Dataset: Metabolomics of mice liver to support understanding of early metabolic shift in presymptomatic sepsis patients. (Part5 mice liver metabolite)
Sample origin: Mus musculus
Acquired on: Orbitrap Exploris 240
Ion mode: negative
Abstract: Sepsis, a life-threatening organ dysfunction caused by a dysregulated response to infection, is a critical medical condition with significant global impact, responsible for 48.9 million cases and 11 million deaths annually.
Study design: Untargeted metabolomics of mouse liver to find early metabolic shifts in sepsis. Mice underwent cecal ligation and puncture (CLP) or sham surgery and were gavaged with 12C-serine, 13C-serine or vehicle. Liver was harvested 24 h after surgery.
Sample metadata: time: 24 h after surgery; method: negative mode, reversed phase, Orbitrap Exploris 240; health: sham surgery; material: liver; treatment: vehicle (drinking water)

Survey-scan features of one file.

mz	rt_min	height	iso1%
756.025	13.01	6.2e4	-
241.914	13.02	6.3e4	-
458.129	13.02	4.7e4	-
474.193	13.03	1.3e5	27
212.921	13.03	4.8e4	-
199.887	13.05	4.2e4	-
524.776	13.06	5.4e4	-
171.947	13.10	4.6e4	-
462.878	13.12	6.9e4	-
318.798	13.12	4.9e4	-
308.863	13.12	4.4e4	-
289.895	13.14	5.5e4	-
166.994	13.14	4.4e4	-
619.767	13.16	5.5e4	-
102.934	13.17	9.2e4	-
99.926	13.19	1.9e5	-
219.951	13.19	1.3e5	-
174.926	13.19	5.0e4	-
233.890	13.22	5.2e4	-
102.934	13.27	7.0e4	-
349.867	13.27	5.5e4	-
199.887	13.27	4.5e4	-
198.932	13.29	4.6e4	-
288.936	13.29	4.3e4	-
219.951	13.35	1.2e5	-
357.922	13.35	4.8e4	-
223.901	13.36	1.2e5	-
200.859	13.40	2.8e5	-
302.874	13.42	4.2e4	-
102.934	13.46	6.6e4	-
464.803	13.48	4.2e4	-
219.951	13.50	1.2e5	-
312.172	13.50	4.8e4	-
175.962	13.51	6.7e4	-
102.934	13.53	7.7e4	-
747.692	13.53	5.2e4	-
294.880	13.54	5.1e4	-
318.798	13.54	4.6e4	-
165.844	13.55	5.2e4	-
224.909	13.57	5.0e4	-
141.936	13.57	4.4e4	-
462.878	13.58	7.6e4	-
127.942	13.59	5.1e4	-
102.933	13.61	7.0e4	-
610.810	13.61	5.6e4	-
474.781	13.62	4.2e4	-
183.856	13.66	1.3e5	-
212.911	13.66	1.1e5	-
500.785	13.66	6.3e4	-
188.888	13.66	5.0e4	-
597.790	13.66	4.8e4	-
147.939	13.66	4.2e4	-
191.932	13.68	5.2e4	-
219.951	13.71	1.1e5	-
672.780	13.73	4.4e4	-
515.823	13.76	1.6e5	21
98.939	13.76	1.5e5	-
223.901	13.76	1.3e5	-
338.874	13.76	1.2e5	-
241.914	13.76	9.5e4	-
527.808	13.76	9.3e4	-
114.949	13.76	4.6e4	-
476.831	13.78	4.9e4	-
216.870	13.79	4.3e4	-
738.767	13.80	6.3e4	-
308.864	13.80	4.7e4	-
142.929	13.86	5.4e4	-
146.884	13.86	4.6e4	-
156.895	13.86	4.3e4	-
219.951	13.87	1.0e5	-
102.934	13.87	8.3e4	-
145.925	13.87	4.4e4	-
181.907	13.87	4.4e4	-
556.720	13.87	4.3e4	-
192.890	13.90	4.3e4	-
256.867	13.90	4.3e4	-
515.823	13.91	1.3e5	-
338.874	13.91	1.1e5	-
500.785	13.91	7.1e4	-
219.951	13.92	1.5e5	-
121.923	13.92	4.8e4	-
175.961	13.93	5.3e4	-
257.920	13.93	4.2e4	-
594.838	13.96	5.2e4	-
294.954	13.99	6.0e4	-
199.887	14.01	4.4e4	-
198.932	14.02	5.2e4	-
793.690	14.02	5.1e4	-
274.960	14.03	4.4e4	-
624.755	14.06	4.4e4	-
462.878	14.08	7.2e4	-
304.915	14.10	4.6e4	-
115.921	14.11	2.5e5	-
98.939	14.11	1.5e5	-
132.923	14.11	1.4e5	-
183.856	14.11	1.3e5	-
199.851	14.11	1.2e5	-
145.923	14.11	1.1e5	-
212.911	14.11	1.1e5	-
114.949	14.11	6.6e4	-
